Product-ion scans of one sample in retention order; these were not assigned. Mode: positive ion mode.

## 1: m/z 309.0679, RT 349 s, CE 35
# > 30 %
309.068,273.090,245.095,228.093,197.060
# 5–30 %
167.049,151.096,108.920,77.007,59.060

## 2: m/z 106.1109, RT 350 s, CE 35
# > 30 %
89.704,89.393,71.259,64.749,64.219,60.081,58.130,47.667,44.035,42.034

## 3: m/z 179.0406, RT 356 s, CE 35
# > 30 %
134.156,120.081,110.128,73.028,53.933,45.033

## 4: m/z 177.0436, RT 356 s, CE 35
# > 30 %
134.096,112.843,76.097,45.033,44.049

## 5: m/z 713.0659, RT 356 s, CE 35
# > 30 %
287.044,285.047,283.050,179.041,177.044
# 5–30 %
340.047,338.050,181.038,88.063,71.037

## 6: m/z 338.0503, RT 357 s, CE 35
# > 30 %
320.103,319.727,318.873,284.318,273.237,253.104,89.109,84.120,74.046

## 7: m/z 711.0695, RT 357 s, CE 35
# > 30 %
285.047,283.050,179.040,177.043
# 5–30 %
340.047,338.050,336.053,287.044,88.063,71.037

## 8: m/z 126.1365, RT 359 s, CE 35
# > 30 %
81.044,62.088
# 5–30 %
72.079

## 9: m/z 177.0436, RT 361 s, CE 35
# > 30 %
166.867,134.096,103.139,96.948,59.031

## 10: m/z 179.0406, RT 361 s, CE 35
# > 30 %
73.028,64.036,63.893,60.976,45.033,41.062

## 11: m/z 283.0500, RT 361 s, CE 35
# > 30 %
232.260,158.005,142.127,133.086,96.097,90.046,89.060,46.924

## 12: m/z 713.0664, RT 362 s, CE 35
# > 30 %
338.050,287.044,285.047,179.041,177.043
# 5–30 %
340.047,336.053,283.050,181.038,71.037

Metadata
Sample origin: Homo sapiens
Acquired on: Thermo Orbitrap Fusion Lumos Tribrid
Material: bone marrow serum
Clinical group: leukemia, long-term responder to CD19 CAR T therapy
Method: HILIC positive
Treatment: CD19 CAR T cell therapy
Time: day 28 after CAR T infusion
Sample: outcome: Long-term responders
Title: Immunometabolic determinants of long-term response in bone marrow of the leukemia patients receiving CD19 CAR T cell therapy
